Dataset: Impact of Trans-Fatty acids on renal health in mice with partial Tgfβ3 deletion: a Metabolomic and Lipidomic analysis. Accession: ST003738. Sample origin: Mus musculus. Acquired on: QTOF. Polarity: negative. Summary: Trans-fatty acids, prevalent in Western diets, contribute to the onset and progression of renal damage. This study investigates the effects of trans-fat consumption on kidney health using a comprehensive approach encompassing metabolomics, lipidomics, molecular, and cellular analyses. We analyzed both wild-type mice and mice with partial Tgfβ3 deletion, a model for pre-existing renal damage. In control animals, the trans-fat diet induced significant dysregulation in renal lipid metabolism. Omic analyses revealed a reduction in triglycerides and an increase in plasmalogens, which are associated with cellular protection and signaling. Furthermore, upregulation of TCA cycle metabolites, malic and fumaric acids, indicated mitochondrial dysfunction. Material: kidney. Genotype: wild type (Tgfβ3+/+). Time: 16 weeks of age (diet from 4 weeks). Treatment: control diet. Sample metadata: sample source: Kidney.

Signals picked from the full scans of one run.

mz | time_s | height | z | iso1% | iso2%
180.917 | 317 | 1.7e3 | - | - | -
210.950 | 318 | 3.6e3 | - | - | -
248.963 | 318 | 1.0e3 | - | - | -
433.966 | 319 | 1.4e3 | - | - | -
131.897 | 320 | 1.1e3 | - | - | -
185.884 | 321 | 1.3e3 | - | - | -
563.317 | 324 | 1.3e3 | - | - | -
163.986 | 325 | 1.1e3 | - | - | -
235.925 | 326 | 2.1e3 | - | - | -
550.282 | 326 | 1.3e3 | - | - | -
533.292 | 327 | 4.2e3 | 1 | 38 | 16
263.867 | 327 | 1.3e3 | - | - | -
680.058 | 329 | 3.7e3 | - | - | -
176.950 | 330 | 1.2e3 | - | - | -
256.954 | 331 | 2.4e3 | - | - | -
262.859 | 332 | 1.4e3 | - | - | -
325.275 | 332 | 1.3e3 | - | - | -
349.127 | 333 | 1.0e3 | - | - | -
784.476 | 334 | 2.6e3 | 1 | 43 | -
786.492 | 334 | 2.1e3 | - | - | -
577.086 | 334 | 1.9e3 | - | - | -
836.511 | 334 | 1.0e3 | - | - | -
299.025 | 335 | 1.1e3 | - | - | -
207.980 | 336 | 1.2e3 | - | - | -
872.528 | 339 | 3.0e3 | - | - | -
788.503 | 339 | 1.2e3 | - | - | -
875.541 | 340 | 1.3e3 | - | - | -
102.934 | 342 | 1.7e3 | - | - | -
255.943 | 342 | 1.1e3 | - | - | -
596.393 | 344 | 2.3e3 | 1 | 52 | -
840.505 | 344 | 1.6e3 | 1 | 53 | -
281.966 | 344 | 1.3e3 | - | - | -
340.985 | 345 | 1.3e3 | - | - | -
327.184 | 345 | 1.2e3 | - | - | -
429.048 | 346 | 3.4e3 | - | - | -
503.067 | 347 | 2.3e3 | - | - | -
151.923 | 347 | 1.7e3 | - | - | -
376.951 | 348 | 1.0e3 | - | - | -
828.503 | 349 | 2.5e3 | 1 | 49 | -
874.538 | 349 | 2.4e3 | - | - | -
862.540 | 349 | 1.6e3 | - | - | -
873.531 | 349 | 1.5e3 | - | - | -
356.030 | 350 | 3.6e3 | - | - | -
866.576 | 350 | 2.6e3 | - | - | -
164.943 | 351 | 1.1e3 | - | - | -
182.897 | 352 | 1.4e3 | - | - | -
256.012 | 352 | 1.3e3 | - | - | -
918.567 | 352 | 1.2e3 | - | - | -
728.449 | 353 | 1.8e3 | 1 | 60 | -
867.579 | 353 | 1.5e3 | - | - | -
772.484 | 353 | 1.3e3 | 1 | 57 | -
295.993 | 354 | 1.8e3 | - | - | -
831.520 | 354 | 1.5e3 | - | - | -
858.521 | 356 | 1.3e3 | - | - | -
551.359 | 357 | 4.0e3 | 1 | 39 | -
830.517 | 360 | 2.9e3 | - | - | -
670.409 | 361 | 1.4e3 | - | - | -
842.517 | 364 | 3.0e3 | - | - | -
876.551 | 364 | 1.6e3 | - | - | -
651.104 | 365 | 2.1e3 | - | - | -
935.552 | 365 | 1.1e3 | - | - | -
684.424 | 366 | 2.3e3 | 1 | 44 | -
479.320 | 366 | 2.3e3 | 1 | 43 | -
563.317 | 371 | 1.1e3 | - | - | -
810.493 | 372 | 2.6e3 | 1 | 56 | -
898.543 | 372 | 2.6e3 | 1 | 55 | -
843.520 | 374 | 1.3e3 | - | - | -
413.222 | 375 | 1.4e3 | - | - | -
417.244 | 376 | 4.1e3 | 1 | 26 | -
431.260 | 376 | 3.1e3 | 1 | 26 | -
681.060 | 376 | 2.4e3 | - | - | -
509.237 | 376 | 2.4e3 | - | - | -
464.164 | 376 | 1.7e3 | - | - | -
393.241 | 376 | 1.6e3 | - | - | -
385.203 | 376 | 1.5e3 | - | - | -
351.252 | 376 | 1.5e3 | - | - | -
495.222 | 376 | 1.4e3 | - | - | -
488.244 | 376 | 1.3e3 | - | - | -
575.125 | 376 | 1.2e3 | - | - | -
836.518 | 376 | 1.1e3 | - | - | -
470.198 | 376 | 1.1e3 | - | - | -
520.216 | 377 | 1.3e3 | - | - | -
538.191 | 377 | 1.2e3 | - | - | -
546.122 | 377 | 1.1e3 | - | - | -
497.181 | 377 | 1.0e3 | - | - | -
622.248 | 378 | 2.4e3 | 1 | 45 | 28
491.263 | 378 | 1.5e3 | - | - | -
450.183 | 378 | 1.3e3 | - | - | -
419.166 | 379 | 1.8e3 | - | - | -
446.195 | 379 | 1.3e3 | - | - | -
858.537 | 382 | 1.6e3 | - | - | -
730.466 | 383 | 1.8e3 | - | - | -
642.377 | 384 | 1.2e3 | - | - | -
149.908 | 385 | 2.1e3 | - | - | -
731.468 | 387 | 1.0e3 | - | - | -
754.466 | 388 | 1.7e3 | 1 | 48 | -
892.585 | 388 | 1.1e3 | - | - | -
931.520 | 390 | 2.6e3 | 1 | 71 | -
818.515 | 390 | 2.5e3 | - | - | -
933.534 | 390 | 2.0e3 | - | - | -
327.034 | 390 | 1.1e3 | - | - | -
218.872 | 392 | 1.4e3 | - | - | -
221.969 | 392 | 1.2e3 | - | - | -
102.934 | 393 | 1.5e3 | - | - | -
934.542 | 395 | 1.0e3 | - | - | -
768.482 | 397 | 1.7e3 | - | - | -
819.517 | 397 | 1.2e3 | - | - | -
258.916 | 397 | 1.1e3 | - | - | -
816.513 | 398 | 1.5e3 | 1 | 56 | -
534.021 | 399 | 2.0e3 | - | - | -
119.010 | 399 | 1.0e3 | - | - | -
914.573 | 402 | 2.6e3 | 1 | 56 | -
890.569 | 403 | 1.7e3 | - | - | -
504.067 | 403 | 1.1e3 | - | - | -
248.963 | 404 | 1.3e3 | - | - | -
430.048 | 404 | 1.3e3 | - | - | -
118.941 | 405 | 1.1e3 | - | - | -
607.041 | 407 | 2.3e3 | - | - | -
670.030 | 407 | 1.5e3 | - | - | -
202.929 | 408 | 1.0e3 | - | - | -
242.976 | 409 | 1.1e3 | - | - | -
784.477 | 410 | 2.1e3 | 1 | 50 | -
207.977 | 411 | 1.2e3 | - | - | -
235.925 | 412 | 2.4e3 | - | - | -
887.582 | 412 | 1.1e3 | 1 | 63 | -
352.858 | 413 | 2.6e3 | - | - | -
256.934 | 413 | 1.4e3 | - | - | -
299.025 | 413 | 1.1e3 | - | - | -
875.533 | 413 | 1.0e3 | - | - | -
221.948 | 415 | 2.2e3 | - | - | -
872.529 | 418 | 2.2e3 | - | - | -
330.978 | 418 | 1.2e3 | - | - | -
756.482 | 419 | 2.6e3 | 1 | 43 | -
833.537 | 420 | 3.0e3 | - | - | -
182.955 | 420 | 1.1e3 | - | - | -
873.533 | 421 | 1.1e3 | - | - | -
336.859 | 421 | 1.1e3 | - | - | -
147.965 | 424 | 2.8e3 | - | - | -
225.917 | 424 | 1.6e3 | - | - | -
847.549 | 425 | 1.1e3 | - | - | -
758.496 | 427 | 1.6e3 | 1 | 54 | -
852.538 | 428 | 1.4e3 | - | - | -
840.513 | 430 | 1.0e3 | - | - | -
671.031 | 430 | 1.0e3 | - | - | -
281.963 | 430 | 1.0e3 | - | - | -
949.564 | 433 | 1.6e3 | 1 | 65 | -
327.184 | 433 | 1.1e3 | - | - | -
430.007 | 435 | 2.1e3 | - | - | -
829.540 | 435 | 1.8e3 | - | - | -
329.958 | 435 | 1.3e3 | - | - | -
284.987 | 435 | 1.3e3 | - | - | -
281.966 | 438 | 1.4e3 | - | - | -
856.506 | 439 | 2.5e3 | 1 | 54 | -
795.501 | 439 | 1.2e3 | - | - | -
283.008 | 440 | 1.3e3 | - | - | -
523.990 | 441 | 1.2e3 | - | - | -
828.537 | 443 | 3.6e3 | - | - | -
236.950 | 443 | 1.2e3 | - | - | -
877.510 | 444 | 2.1e3 | 1 | 58 | -
255.943 | 444 | 1.2e3 | - | - | -
672.027 | 444 | 1.1e3 | - | - | -
239.905 | 445 | 2.2e3 | - | - | -
824.506 | 446 | 1.4e3 | - | - | -
875.496 | 447 | 1.7e3 | 1 | 49 | -
237.020 | 447 | 1.4e3 | - | - | -
699.123 | 447 | 1.0e3 | - | - | -
808.479 | 450 | 1.1e3 | - | - | -
786.524 | 451 | 1.0e3 | - | - | -
181.927 | 452 | 1.9e3 | - | - | -
255.944 | 452 | 1.2e3 | - | - | -
727.118 | 452 | 1.2e3 | - | - | -
782.497 | 452 | 1.2e3 | - | - | -
756.076 | 453 | 2.4e3 | - | - | -
880.518 | 453 | 1.1e3 | - | - | -
902.573 | 454 | 1.9e3 | - | - | -
449.972 | 454 | 1.8e3 | - | - | -
712.455 | 454 | 1.4e3 | - | - | -
916.583 | 454 | 1.4e3 | - | - | -
117.932 | 454 | 1.0e3 | - | - | -
772.508 | 455 | 1.9e3 | 1 | 50 | -
800.504 | 455 | 1.6e3 | - | - | -
737.516 | 456 | 1.0e3 | - | - | -
896.529 | 457 | 2.3e3 | - | - | -
901.580 | 457 | 1.9e3 | - | - | -
726.120 | 457 | 1.5e3 | - | - | -
420.845 | 458 | 1.2e3 | - | - | -
736.510 | 458 | 1.1e3 | - | - | -
92.902 | 460 | 1.1e3 | - | - | -
131.897 | 460 | 1.0e3 | - | - | -
900.575 | 461 | 3.5e3 | - | - | -
897.532 | 461 | 1.4e3 | - | - | -
221.973 | 462 | 1.3e3 | - | - | -
861.560 | 463 | 1.2e3 | - | - | -
826.522 | 464 | 3.1e3 | 1 | 47 | -
381.988 | 466 | 2.5e3 | - | - | -
770.498 | 467 | 3.9e3 | 1 | 46 | -
281.968 | 467 | 1.1e3 | - | - | -
401.975 | 468 | 1.3e3 | - | - | -
894.606 | 471 | 1.5e3 | - | - | -
225.004 | 471 | 1.3e3 | - | - | -
931.519 | 472 | 2.9e3 | 1 | 52 | -
935.550 | 474 | 1.4e3 | 1 | 59 | -
256.954 | 475 | 2.0e3 | - | - | -
714.471 | 475 | 1.7e3 | - | - | -
757.076 | 475 | 1.1e3 | 1 | 54 | -
420.846 | 476 | 1.3e3 | - | - | -
596.011 | 477 | 1.9e3 | - | - | -
744.048 | 477 | 1.9e3 | - | - | -
802.515 | 480 | 3.2e3 | 1 | 51 | -
221.970 | 480 | 1.0e3 | - | - | -
836.537 | 482 | 1.6e3 | 1 | 42 | -
875.545 | 482 | 1.2e3 | - | - | -
281.966 | 482 | 1.1e3 | - | - | -
858.543 | 483 | 3.7e3 | 1 | 53 | -
219.968 | 483 | 2.3e3 | - | - | -
891.573 | 484 | 1.1e3 | 1 | 60 | -
847.552 | 484 | 1.1e3 | - | - | -
838.522 | 485 | 1.3e3 | - | - | -
126.936 | 485 | 1.0e3 | - | - | -
794.497 | 486 | 2.5e3 | - | - | -
299.026 | 486 | 1.0e3 | - | - | -
846.547 | 487 | 2.0e3 | - | - | -
738.472 | 487 | 1.8e3 | - | - | -
311.963 | 487 | 1.3e3 | - | - | -
255.233 | 487 | 1.0e3 | - | - | -
166.866 | 490 | 1.5e3 | - | - | -
296.992 | 490 | 1.0e3 | - | - | -
447.976 | 491 | 4.0e3 | - | - | -
725.122 | 491 | 2.3e3 | - | - | -
834.525 | 491 | 1.0e3 | - | - | -
820.514 | 493 | 2.1e3 | 1 | 58 | -
255.943 | 493 | 1.1e3 | - | - | -
152.898 | 493 | 1.1e3 | - | - | -
764.489 | 493 | 1.1e3 | 1 | 51 | -
301.932 | 495 | 1.4e3 | - | - | -
236.952 | 495 | 1.0e3 | - | - | -
331.028 | 497 | 1.1e3 | - | - | -
790.522 | 497 | 1.1e3 | - | - | -
293.987 | 498 | 2.9e3 | - | - | -
256.934 | 498 | 1.7e3 | - | - | -
363.929 | 498 | 1.0e3 | - | - | -
947.982 | 499 | 1.6e3 | 2 | 91 | -
926.576 | 499 | 1.0e3 | - | - | -
145.897 | 501 | 1.6e3 | - | - | -
859.503 | 502 | 2.0e3 | - | - | -
448.977 | 502 | 1.4e3 | - | - | -
239.018 | 504 | 1.0e3 | - | - | -
831.556 | 506 | 2.2e3 | - | - | -
854.552 | 511 | 1.2e3 | - | - | -
884.562 | 512 | 3.0e3 | - | - | -
172.867 | 513 | 1.1e3 | - | - | -
221.968 | 514 | 1.4e3 | - | - | -
836.536 | 514 | 1.1e3 | - | - | -
754.077 | 515 | 4.1e3 | - | - | -
958.497 | 515 | 1.9e3 | 2 | 63 | -
885.565 | 515 | 1.7e3 | - | - | -
980.996 | 515 | 1.2e3 | 1 | 58 | -
774.485 | 517 | 1.0e3 | - | - | -
981.500 | 518 | 1.1e3 | 2 | 67 | -
918.543 | 519 | 1.8e3 | - | - | -
842.544 | 519 | 1.3e3 | - | - | -
917.539 | 522 | 3.3e3 | - | - | -
772.510 | 522 | 1.7e3 | - | - | -
755.078 | 523 | 2.7e3 | - | - | -
182.955 | 523 | 1.2e3 | - | - | -
221.970 | 523 | 1.1e3 | - | - | -
339.988 | 524 | 2.8e3 | - | - | -
861.519 | 524 | 1.9e3 | 1 | 54 | -
248.962 | 524 | 1.5e3 | - | - | -
258.916 | 524 | 1.1e3 | - | - | -
918.601 | 525 | 1.2e3 | - | - | -
281.964 | 525 | 1.0e3 | - | - | -
740.086 | 526 | 1.1e3 | - | - | -
714.471 | 527 | 1.7e3 | 1 | 42 | -
375.951 | 528 | 4.2e3 | - | - | -
459.004 | 528 | 3.8e3 | - | - | -
914.575 | 528 | 1.4e3 | - | - | -
887.583 | 528 | 1.4e3 | - | - | -
774.525 | 530 | 1.6e3 | - | - | -
919.554 | 530 | 1.3e3 | 1 | 65 | -
857.506 | 530 | 1.0e3 | - | - | -
814.098 | 531 | 1.0e3 | - | - | -
328.956 | 533 | 3.7e3 | - | - | -
712.456 | 534 | 1.7e3 | - | - | -
904.591 | 534 | 1.0e3 | - | - | -
950.562 | 534 | 1.0e3 | - | - | -
856.502 | 535 | 1.9e3 | - | - | -
810.526 | 535 | 1.4e3 | - | - | -
886.578 | 536 | 2.5e3 | - | - | -
824.532 | 536 | 1.1e3 | - | - | -
776.488 | 537 | 1.6e3 | - | - | -
666.006 | 537 | 1.1e3 | - | - | -
402.976 | 537 | 1.1e3 | - | - | -
956.985 | 538 | 3.8e3 | 2 | 92 | -
460.002 | 538 | 2.3e3 | - | - | -
799.531 | 538 | 1.7e3 | - | - | -
803.517 | 538 | 1.2e3 | - | - | -
376.951 | 539 | 1.2e3 | - | - | -
299.936 | 540 | 3.4e3 | - | - | -
863.582 | 540 | 1.3e3 | - | - | -
281.966 | 540 | 1.3e3 | - | - | -
465.921 | 540 | 1.2e3 | - | - | -
817.542 | 541 | 2.5e3 | - | - | -
746.046 | 541 | 1.3e3 | - | - | -
370.004 | 542 | 2.5e3 | 1 | 38 | -
374.955 | 542 | 2.3e3 | - | - | -
819.552 | 542 | 2.3e3 | - | - | -
860.562 | 543 | 3.8e3 | 1 | 48 | -
752.487 | 544 | 2.7e3 | 1 | 48 | -
861.517 | 544 | 1.5e3 | - | - | -
949.565 | 544 | 1.3e3 | - | - | -
859.548 | 545 | 1.8e3 | - | - | -
255.943 | 545 | 1.1e3 | - | - | -
862.578 | 546 | 2.8e3 | - | - | -
786.524 | 548 | 1.4e3 | - | - | -
864.538 | 551 | 2.2e3 | 1 | 55 | -
800.515 | 551 | 1.5e3 | - | - | -
236.950 | 551 | 1.2e3 | - | - | -
395.982 | 551 | 1.1e3 | - | - | -
254.937 | 553 | 3.6e3 | - | - | -
444.021 | 554 | 1.3e3 | - | - | -
386.983 | 554 | 1.2e3 | - | - | -
840.537 | 555 | 2.1e3 | 1 | 50 | -
598.009 | 555 | 1.2e3 | - | - | -
820.066 | 555 | 1.1e3 | - | - | -
799.141 | 555 | 1.0e3 | - | - | -
740.488 | 556 | 3.2e3 | 1 | 46 | -
265.972 | 556 | 2.6e3 | - | - | -
521.993 | 556 | 2.3e3 | - | - | -
330.954 | 556 | 1.7e3 | - | - | -
784.488 | 556 | 1.3e3 | 1 | 54 | -
745.049 | 556 | 1.2e3 | - | - | -
818.068 | 556 | 1.0e3 | 1 | 80 | -
786.510 | 556 | 1.0e3 | - | - | -
754.503 | 557 | 3.4e3 | 1 | 55 | -
413.003 | 557 | 1.8e3 | 1 | 42 | -
830.096 | 557 | 1.5e3 | - | - | -
792.492 | 558 | 2.9e3 | - | - | -
844.553 | 558 | 1.2e3 | - | - | -
971.994 | 559 | 2.1e3 | 2 | 86 | -
974.931 | 562 | 1.1e3 | - | - | -
158.979 | 564 | 3.7e3 | - | - | -
221.948 | 564 | 2.8e3 | - | - | -
320.887 | 564 | 2.7e3 | - | - | -
221.025 | 564 | 2.1e3 | - | - | -
176.951 | 564 | 1.7e3 | - | - | -
126.936 | 564 | 1.4e3 | - | - | -
793.496 | 564 | 1.3e3 | - | - | -
172.867 | 564 | 1.1e3 | - | - | -
794.499 | 564 | 1.1e3 | - | - | -
366.906 | 564 | 1.0e3 | - | - | -
278.854 | 564 | 1.0e3 | - | - | -
950.946 | 564 | 1.0e3 | - | - | -
529.238 | 565 | 4.1e3 | - | - | -
530.239 | 565 | 3.2e3 | - | - | -
235.926 | 565 | 3.1e3 | - | - | -
564.251 | 565 | 2.7e3 | 1 | 39 | -
262.859 | 565 | 2.3e3 | - | - | -
563.333 | 565 | 2.3e3 | - | - | -
861.671 | 565 | 2.1e3 | 1 | 73 | -
137.899 | 565 | 1.7e3 | - | - | -
94.917 | 565 | 1.7e3 | - | - | -
916.619 | 565 | 1.7e3 | 1 | 63 | -
337.205 | 565 | 1.6e3 | - | - | -
266.151 | 565 | 1.6e3 | - | - | -
130.888 | 565 | 1.4e3 | - | - | -
406.862 | 565 | 1.2e3 | - | - | -
443.830 | 565 | 1.0e3 | - | - | -
495.324 | 566 | 4.4e3 | 1 | 29 | -
528.238 | 566 | 3.7e3 | - | - | -
353.201 | 566 | 3.6e3 | 1 | 19 | -
338.874 | 566 | 3.5e3 | - | - | -
160.990 | 566 | 3.5e3 | - | - | -
552.267 | 566 | 3.3e3 | - | - | -
114.988 | 566 | 3.0e3 | - | - | -
525.239 | 566 | 3.0e3 | 1 | 37 | 66
90.905 | 566 | 2.9e3 | - | - | -
204.981 | 566 | 2.8e3 | - | - | -
217.861 | 566 | 2.7e3 | - | - | -
473.284 | 566 | 2.5e3 | 1 | 38 | -
597.304 | 566 | 2.0e3 | 1 | 45 | -
562.298 | 566 | 1.9e3 | - | - | -
397.227 | 566 | 1.9e3 | - | - | -
554.264 | 566 | 1.8e3 | - | - | -
906.595 | 566 | 1.6e3 | 1 | 60 | 63
129.881 | 566 | 1.5e3 | - | - | -
327.184 | 566 | 1.2e3 | - | - | -
310.177 | 566 | 1.2e3 | - | - | -
138.907 | 566 | 1.1e3 | - | - | -
99.945 | 566 | 1.1e3 | - | - | -
629.260 | 566 | 1.1e3 | - | - | -
139.891 | 566 | 1.0e3 | - | - | -
561.374 | 566 | 1.0e3 | - | - | -
135.902 | 567 | 4.2e3 | - | - | -
611.320 | 567 | 3.8e3 | 1 | 39 | -
136.910 | 567 | 3.5e3 | - | - | -
930.940 | 567 | 3.3e3 | - | - | -
304.913 | 567 | 2.9e3 | - | - | -
117.000 | 567 | 2.7e3 | - | - | -
105.014 | 567 | 2.7e3 | - | - | -
